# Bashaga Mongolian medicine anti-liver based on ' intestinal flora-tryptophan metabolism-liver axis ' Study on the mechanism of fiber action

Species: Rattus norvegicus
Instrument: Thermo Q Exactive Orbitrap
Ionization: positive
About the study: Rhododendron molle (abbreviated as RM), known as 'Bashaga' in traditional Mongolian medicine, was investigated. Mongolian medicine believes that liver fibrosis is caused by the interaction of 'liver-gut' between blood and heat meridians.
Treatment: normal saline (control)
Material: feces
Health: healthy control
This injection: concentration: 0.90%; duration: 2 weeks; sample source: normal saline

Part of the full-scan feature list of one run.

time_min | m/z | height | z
9.22 | 410.803 | 6.2e5 | -
9.22 | 825.555 | 5.0e5 | -
9.22 | 863.526 | 2.8e5 | -
9.22 | 179.143 | 1.9e5 | -
9.22 | 311.258 | 1.7e5 | -
9.22 | 151.112 | 1.5e5 | -
9.26 | 441.262 | 1.4e6 | 1
9.26 | 385.256 | 8.9e5 | -
9.26 | 307.227 | 4.0e5 | -
9.29 | 201.164 | 1.8e6 | -
9.29 | 501.340 | 1.7e6 | -
9.29 | 215.180 | 1.6e6 | -
9.29 | 365.321 | 1.6e6 | 1
9.29 | 195.175 | 1.5e6 | -
9.29 | 175.148 | 1.5e6 | -
9.29 | 229.195 | 1.4e6 | -
9.29 | 355.282 | 1.3e6 | -
9.29 | 191.180 | 1.2e6 | -
9.29 | 781.528 | 1.1e6 | 1
9.29 | 149.133 | 1.1e6 | -
9.29 | 161.133 | 1.0e6 | -
9.29 | 205.159 | 1.0e6 | -
9.29 | 315.268 | 1.0e6 | -
9.29 | 133.101 | 9.7e5 | -
9.29 | 163.148 | 9.4e5 | -
9.29 | 147.117 | 9.1e5 | -
9.29 | 234.198 | 7.9e5 | -
9.29 | 193.159 | 7.7e5 | -
9.29 | 121.102 | 7.1e5 | -
9.29 | 119.086 | 6.7e5 | -
9.29 | 205.195 | 6.5e5 | -
9.29 | 497.361 | 6.5e5 | -
9.29 | 231.175 | 6.3e5 | -
9.29 | 243.175 | 6.3e5 | -
9.29 | 109.102 | 6.1e5 | -
9.29 | 145.101 | 6.0e5 | -
9.29 | 259.206 | 5.8e5 | -
9.29 | 631.454 | 5.6e5 | -
9.29 | 159.117 | 5.5e5 | -
9.29 | 273.222 | 4.9e5 | -
9.29 | 173.133 | 4.7e5 | -
9.29 | 300.290 | 4.7e5 | -
9.29 | 123.117 | 4.5e5 | -
9.29 | 597.413 | 4.4e5 | -
9.29 | 131.086 | 3.8e5 | -
9.29 | 463.243 | 3.7e5 | -
9.29 | 629.439 | 3.6e5 | -
9.29 | 417.336 | 3.4e5 | -
9.29 | 111.081 | 3.4e5 | -
9.29 | 427.321 | 2.7e5 | -
9.29 | 255.211 | 2.7e5 | -
9.29 | 275.201 | 2.6e5 | -
9.29 | 363.289 | 2.6e5 | -
9.29 | 645.432 | 2.4e5 | -
9.29 | 112.517 | 2.0e5 | -
9.29 | 467.314 | 1.8e5 | -
9.29 | 508.356 | 1.7e5 | -
9.29 | 495.345 | 1.1e5 | -
9.29 | 224.988 | 9.6e4 | -
9.33 | 411.363 | 1.5e6 | 1
9.33 | 245.190 | 1.3e6 | -
9.33 | 737.502 | 1.1e6 | -
9.33 | 318.695 | 1.1e6 | -
9.33 | 595.397 | 1.0e6 | 1
9.33 | 432.267 | 8.2e5 | -
9.33 | 187.148 | 8.1e5 | -
9.33 | 591.317 | 6.9e5 | -
9.33 | 135.117 | 6.7e5 | -
9.33 | 271.206 | 5.6e5 | -
9.33 | 235.206 | 4.1e5 | -
9.33 | 243.211 | 3.4e5 | -
9.33 | 661.465 | 3.0e5 | -
9.33 | 529.335 | 2.8e5 | -
9.33 | 223.170 | 2.6e5 | -
9.33 | 137.133 | 2.3e5 | -
9.33 | 890.568 | 1.8e5 | -
9.36 | 693.476 | 9.8e5 | 1
9.36 | 341.230 | 7.6e5 | -
9.36 | 319.248 | 5.5e5 | -
9.36 | 357.279 | 4.4e5 | -
9.36 | 746.526 | 3.9e5 | 1
9.36 | 671.493 | 3.6e5 | -
9.36 | 201.235 | 2.9e5 | -
9.36 | 201.234 | 2.1e5 | -
9.40 | 403.357 | 1.4e6 | -
9.40 | 113.017 | 1.3e6 | -
9.40 | 649.450 | 1.3e6 | -
9.40 | 469.330 | 1.1e6 | 1
9.40 | 499.324 | 8.1e5 | -
9.40 | 429.337 | 7.3e5 | -
9.40 | 421.368 | 5.4e5 | -
9.40 | 501.357 | 5.0e5 | -
9.40 | 598.402 | 1.9e5 | -
9.40 | 437.341 | 1.8e5 | -
9.44 | 388.223 | 9.4e5 | 2
9.44 | 550.387 | 9.1e5 | 1
9.44 | 702.500 | 6.8e5 | -
9.44 | 374.314 | 2.9e5 | -
9.44 | 891.522 | 1.8e5 | -
9.44 | 797.420 | 1.5e5 | -
9.44 | 109.516 | 1.3e5 | -
9.47 | 481.366 | 1.2e6 | -
9.47 | 605.424 | 1.1e6 | 1
9.47 | 397.310 | 5.5e5 | -
9.47 | 775.438 | 5.2e5 | 1
9.47 | 307.263 | 4.8e5 | -
9.47 | 583.442 | 4.8e5 | -
9.47 | 269.248 | 3.9e5 | -
9.47 | 438.366 | 3.3e5 | -
9.47 | 805.484 | 3.0e5 | 1
9.47 | 133.033 | 1.9e5 | -
9.47 | 165.114 | 1.4e5 | -
9.47 | 208.021 | 1.3e5 | -
9.47 | 921.568 | 1.3e5 | -
9.47 | 572.366 | 1.3e5 | -
9.47 | 288.217 | 1.2e5 | -
9.47 | 130.522 | 1.2e5 | -
9.51 | 658.474 | 1.5e6 | 1
9.51 | 455.352 | 1.4e6 | -
9.51 | 391.321 | 1.1e6 | 1
9.51 | 561.398 | 9.9e5 | -
9.51 | 539.416 | 5.0e5 | -
9.51 | 336.326 | 4.9e5 | -
9.51 | 457.331 | 3.8e5 | -
9.51 | 453.261 | 2.6e5 | -
9.51 | 481.329 | 2.2e5 | -
9.51 | 493.255 | 1.9e5 | -
9.51 | 435.251 | 1.6e5 | -
9.51 | 471.273 | 1.4e5 | -
9.51 | 603.364 | 1.4e5 | -
9.51 | 454.338 | 1.2e5 | -
9.51 | 589.446 | 9.2e4 | -
9.55 | 353.267 | 7.1e5 | -
9.55 | 358.295 | 6.6e5 | -
9.55 | 517.372 | 6.0e5 | 1
9.55 | 403.285 | 4.4e5 | -
9.55 | 495.390 | 3.0e5 | -
9.55 | 228.233 | 2.6e5 | -
9.55 | 433.342 | 2.3e5 | -
9.55 | 182.022 | 1.5e5 | -
9.55 | 783.575 | 1.3e5 | -
9.55 | 113.519 | 1.1e5 | -
9.55 | 112.024 | 9.7e4 | -
9.58 | 614.448 | 1.4e6 | 1
9.58 | 425.342 | 1.3e6 | 1
9.58 | 113.017 | 1.3e6 | -
9.58 | 393.352 | 7.3e5 | 1
9.58 | 112.518 | 4.0e5 | -
9.58 | 405.300 | 2.9e5 | -
9.58 | 120.528 | 1.5e5 | -
9.58 | 573.318 | 1.5e5 | -
9.58 | 440.286 | 1.3e5 | -
9.58 | 158.097 | 1.0e5 | -
9.61 | 429.319 | 1.7e6 | -
9.61 | 569.384 | 1.6e6 | 1
9.61 | 437.363 | 1.3e6 | -
9.61 | 441.298 | 1.2e6 | 1
9.61 | 473.346 | 1.2e6 | 1
9.61 | 455.315 | 8.7e5 | -
9.61 | 389.305 | 7.2e5 | -
9.61 | 419.352 | 5.6e5 | -
9.61 | 439.321 | 4.8e5 | -
9.61 | 387.289 | 4.5e5 | -
9.61 | 401.342 | 4.4e5 | -
9.61 | 451.363 | 3.5e5 | -
9.61 | 368.425 | 3.4e5 | -
9.61 | 413.342 | 2.7e5 | -
9.61 | 435.347 | 2.3e5 | -
9.61 | 504.306 | 2.2e5 | -
9.61 | 100.957 | 1.8e5 | -
9.65 | 227.617 | 1.6e6 | -
9.65 | 363.311 | 1.5e6 | -
9.65 | 225.619 | 1.4e6 | -
9.65 | 385.293 | 1.4e6 | -
9.65 | 495.309 | 1.2e6 | -
9.65 | 248.130 | 1.2e6 | -
9.65 | 382.244 | 1.1e6 | -
9.65 | 206.106 | 9.7e5 | -
9.65 | 380.337 | 9.5e5 | -
9.65 | 281.248 | 8.6e5 | -
9.65 | 461.288 | 7.8e5 | 2
9.65 | 265.253 | 7.0e5 | -
9.65 | 188.001 | 6.6e5 | -
9.65 | 371.295 | 6.3e5 | -
9.65 | 297.241 | 5.9e5 | -
9.65 | 336.311 | 5.3e5 | -
9.65 | 246.132 | 4.8e5 | -
9.65 | 161.133 | 4.6e5 | -
9.65 | 174.957 | 4.3e5 | -
9.65 | 215.984 | 4.3e5 | -
9.65 | 175.148 | 4.3e5 | -
9.65 | 123.117 | 4.1e5 | -
9.65 | 459.346 | 3.7e5 | -
9.65 | 415.321 | 3.5e5 | -
9.65 | 109.102 | 2.9e5 | -
9.65 | 147.117 | 2.6e5 | -
9.65 | 165.164 | 2.3e5 | -
9.65 | 176.953 | 2.0e5 | -
9.65 | 433.270 | 1.8e5 | -
9.69 | 525.340 | 1.3e6 | 1
